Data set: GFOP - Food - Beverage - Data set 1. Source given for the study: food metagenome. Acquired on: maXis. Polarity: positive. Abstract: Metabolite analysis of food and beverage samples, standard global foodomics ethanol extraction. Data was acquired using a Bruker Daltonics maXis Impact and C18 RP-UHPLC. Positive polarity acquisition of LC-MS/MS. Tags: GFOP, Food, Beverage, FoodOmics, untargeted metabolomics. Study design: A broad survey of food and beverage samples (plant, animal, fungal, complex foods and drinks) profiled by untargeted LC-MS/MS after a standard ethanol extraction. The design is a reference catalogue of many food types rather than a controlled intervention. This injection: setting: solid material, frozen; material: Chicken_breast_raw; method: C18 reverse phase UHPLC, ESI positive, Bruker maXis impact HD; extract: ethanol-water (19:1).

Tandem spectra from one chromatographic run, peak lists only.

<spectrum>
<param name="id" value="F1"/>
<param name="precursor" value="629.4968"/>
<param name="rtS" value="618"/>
<MZ>190.904 626.430 626.930 627.467 627.933 629.495</MZ>
<height>28 190 145 87 32 1000</height>
</spectrum>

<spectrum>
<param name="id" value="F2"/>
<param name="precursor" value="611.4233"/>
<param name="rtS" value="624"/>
<MZ>609.415 611.424</MZ>
<height>42 1000</height>
</spectrum>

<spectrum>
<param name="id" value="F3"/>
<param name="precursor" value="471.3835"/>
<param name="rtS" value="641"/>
<MZ>147.081 165.090 166.093 177.090 187.114 191.107 205.125 207.102 208.107 226.181 247.131 248.135 332.108</MZ>
<height>65 406 63 76 70 103 167 1000 103 75 260 54 58</height>
</spectrum>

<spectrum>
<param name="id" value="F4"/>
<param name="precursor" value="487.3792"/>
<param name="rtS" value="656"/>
<MZ>111.113 123.083 135.080 149.093 153.092 177.089 179.070 180.076 195.100 203.106 205.120 207.102 219.101 221.080 221.116 222.083 403.358 404.362 445.367 446.371 485.349 487.379</MZ>
<height>40 38 63 36 165 40 699 56 49 39 36 43 83 664 38 111 75 53 168 108 35 1000</height>
</spectrum>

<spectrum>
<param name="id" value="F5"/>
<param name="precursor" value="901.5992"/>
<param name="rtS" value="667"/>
<MZ>117.093 120.968 260.028 296.049 417.243 476.290 533.325 591.377 601.517 603.521 625.514 626.519 649.403 707.449 708.465 766.481 768.498 811.499 823.555 901.599</MZ>
<height>30 22 25 67 33 24 38 32 116 25 83 31 24 31 28 27 23 23 28 1000</height>
</spectrum>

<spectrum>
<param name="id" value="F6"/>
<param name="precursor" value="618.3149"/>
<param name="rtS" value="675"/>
<MZ>269.940 315.058 317.054 331.950 333.067 334.072 335.066 393.970 413.977 415.972 455.986 475.991 477.988 521.225 522.229 523.222 524.228 540.005 541.016 558.015 577.285 579.286</MZ>
<height>49 209 100 52 1000 140 357 178 79 120 82 121 175 877 341 447 75 609 55 179 117 51</height>
</spectrum>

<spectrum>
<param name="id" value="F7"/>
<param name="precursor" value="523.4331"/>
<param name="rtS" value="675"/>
<MZ>184.072 190.901 523.433</MZ>
<height>27 89 1000</height>
</spectrum>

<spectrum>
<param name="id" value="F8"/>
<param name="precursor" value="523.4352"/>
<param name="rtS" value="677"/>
<MZ>190.903 521.315 523.434</MZ>
<height>107 49 1000</height>
</spectrum>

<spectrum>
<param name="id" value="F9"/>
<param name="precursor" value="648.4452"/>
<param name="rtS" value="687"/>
<MZ>117.092 157.122 264.270 337.108 389.251 409.271 467.299 496.327 563.390 586.516 587.518 621.421 632.096 632.417 648.441</MZ>
<height>54 29 49 85 61 32 30 36 29 60 73 33 50 30 1000</height>
</spectrum>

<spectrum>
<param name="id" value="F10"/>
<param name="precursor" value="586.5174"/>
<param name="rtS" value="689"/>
<MZ>190.906 586.517</MZ>
<height>36 1000</height>
</spectrum>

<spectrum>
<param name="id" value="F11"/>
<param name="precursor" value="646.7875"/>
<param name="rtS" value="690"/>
<MZ>337.108 371.237 380.753 467.304 475.288 586.525 632.412 643.431 643.496 643.776</MZ>
<height>871 653 461 440 534 637 415 518 456 1000</height>
</spectrum>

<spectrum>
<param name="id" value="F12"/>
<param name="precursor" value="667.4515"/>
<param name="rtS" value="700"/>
<MZ>380.244 533.336 591.365 651.436 665.484 665.522 667.451</MZ>
<height>47 48 45 62 74 78 1000</height>
</spectrum>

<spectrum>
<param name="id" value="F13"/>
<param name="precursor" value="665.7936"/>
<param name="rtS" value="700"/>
<MZ>135.002 380.758 417.249 475.297 622.039 652.114 663.533</MZ>
<height>946 786 696 768 723 1000 991</height>
</spectrum>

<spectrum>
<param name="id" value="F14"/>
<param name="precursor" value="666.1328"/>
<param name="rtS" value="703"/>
<MZ>135.003 380.242 389.253 417.243 438.293 447.301 452.299 563.379 649.407 651.438 651.769 663.504 664.106 664.513</MZ>
<height>497 341 288 311 354 314 364 344 258 1000 603 311 268 252</height>
</spectrum>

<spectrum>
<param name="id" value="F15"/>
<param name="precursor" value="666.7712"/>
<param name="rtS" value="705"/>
<MZ>268.824 409.268 475.293 481.311 651.440 651.776 663.457 666.771</MZ>
<height>73 117 70 61 93 60 106 1000</height>
</spectrum>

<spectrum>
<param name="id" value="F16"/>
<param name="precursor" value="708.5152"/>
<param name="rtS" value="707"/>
<MZ>439.205 495.267 496.270 497.274 551.331 552.333 553.343 607.394 608.395 609.406 639.491 663.456 664.461 665.466 705.521 706.149 708.517</MZ>
<height>57 632 225 41 815 304 48 1000 354 80 31 831 448 87 52 28 55</height>
</spectrum>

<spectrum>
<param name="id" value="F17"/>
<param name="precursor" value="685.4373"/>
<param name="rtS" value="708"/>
<MZ>685.438</MZ>
<height>1000</height>
</spectrum>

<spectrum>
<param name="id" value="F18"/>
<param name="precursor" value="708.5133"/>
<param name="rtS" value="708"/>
<MZ>439.204 440.206 495.268 496.271 497.273 551.224 551.330 552.333 553.335 607.392 608.397 609.333 609.397 610.410 639.502 663.333 663.456 664.458 665.465 705.529 705.803 708.511</MZ>
<height>90 33 683 178 46 17 995 334 68 1000 422 18 116 17 20 22 906 483 107 20 22 79</height>
</spectrum>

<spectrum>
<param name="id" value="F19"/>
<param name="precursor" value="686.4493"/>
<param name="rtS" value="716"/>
<MZ>380.246 417.249 452.286 475.283 510.332 533.322 568.366 591.374 615.502 621.418 649.403 670.782 671.118 671.465 683.429 686.449</MZ>
<height>30 30 46 25 25 24 25 32 39 25 38 37 37 30 41 1000</height>
</spectrum>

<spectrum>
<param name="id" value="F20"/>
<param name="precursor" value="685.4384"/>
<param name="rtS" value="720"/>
<MZ>389.255 409.267 615.500 616.495 617.502 671.450 683.438 683.484 685.435</MZ>
<height>47 78 559 159 70 52 59 58 1000</height>
</spectrum>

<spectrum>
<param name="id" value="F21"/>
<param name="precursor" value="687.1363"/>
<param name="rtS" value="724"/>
<MZ>117.093 389.245 447.293 615.491 616.499 617.509 670.776 684.443 685.432 687.136</MZ>
<height>36 43 40 123 203 79 43 35 289 1000</height>
</spectrum>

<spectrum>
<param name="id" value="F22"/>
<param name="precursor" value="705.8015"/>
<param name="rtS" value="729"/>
<MZ>283.263 394.247 475.291 510.325 533.330 539.353 591.371 641.513 642.524 649.411 690.145 690.459 690.791 703.497 703.547 705.800</MZ>
<height>48 75 54 60 44 53 38 287 48 46 60 69 52 52 65 1000</height>
</spectrum>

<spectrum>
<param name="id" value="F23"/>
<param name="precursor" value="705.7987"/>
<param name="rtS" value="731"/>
<MZ>135.002 158.966 423.262 423.764 481.300 510.326 533.328 641.519 649.423 690.131 690.470 690.801 703.529 703.994 705.801</MZ>
<height>61 40 44 50 46 43 69 166 53 45 60 40 72 38 1000</height>
</spectrum>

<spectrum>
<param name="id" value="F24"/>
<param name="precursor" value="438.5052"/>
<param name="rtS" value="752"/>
<MZ>132.987 135.002 436.491 438.505</MZ>
<height>34 108 30 1000</height>
</spectrum>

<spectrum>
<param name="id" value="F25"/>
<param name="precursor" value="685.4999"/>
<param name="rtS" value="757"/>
<MZ>90.980 617.513 618.521 619.517 682.492 682.574 682.999 683.494 683.572 683.952</MZ>
<height>50 1000 393 70 147 44 108 87 51 39</height>
</spectrum>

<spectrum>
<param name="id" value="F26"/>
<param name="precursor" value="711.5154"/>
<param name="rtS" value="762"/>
<MZ>90.976 643.429 643.526 644.530 645.532</MZ>
<height>32 57 1000 373 69</height>
</spectrum>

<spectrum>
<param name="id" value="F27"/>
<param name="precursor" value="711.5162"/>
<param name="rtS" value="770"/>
<MZ>90.975 643.527 644.533 645.542 711.514</MZ>
<height>41 1000 328 140 141</height>
</spectrum>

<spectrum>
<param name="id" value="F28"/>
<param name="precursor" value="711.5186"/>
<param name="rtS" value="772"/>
<MZ>135.001 643.441 643.527 644.534 645.531</MZ>
<height>30 38 1000 433 118</height>
</spectrum>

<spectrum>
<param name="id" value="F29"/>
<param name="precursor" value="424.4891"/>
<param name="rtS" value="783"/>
<MZ>135.003 424.490</MZ>
<height>105 1000</height>
</spectrum>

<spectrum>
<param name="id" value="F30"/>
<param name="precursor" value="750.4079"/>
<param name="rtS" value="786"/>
<MZ>95.087 131.086 145.101 184.074 292.300 359.258 360.260 361.271 387.290 388.288 390.282 391.279 607.506 608.512 693.351 709.258 709.381 710.269 710.386 711.383 712.386 713.389</MZ>
<height>23 15 15 30 25 206 45 49 42 15 40 17 43 27 20 17 1000 16 506 537 180 25</height>
</spectrum>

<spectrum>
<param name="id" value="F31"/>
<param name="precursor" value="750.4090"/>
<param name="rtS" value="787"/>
<MZ>91.055 119.087 121.101 129.055 131.087 145.101 184.074 201.164 292.299 359.259 360.261 361.274 387.291 390.277 391.277 607.511 608.512 709.382 710.385 711.383 712.385 713.388</MZ>
<height>23 22 24 28 26 31 41 22 22 408 98 70 56 84 22 73 28 1000 423 531 165 39</height>
</spectrum>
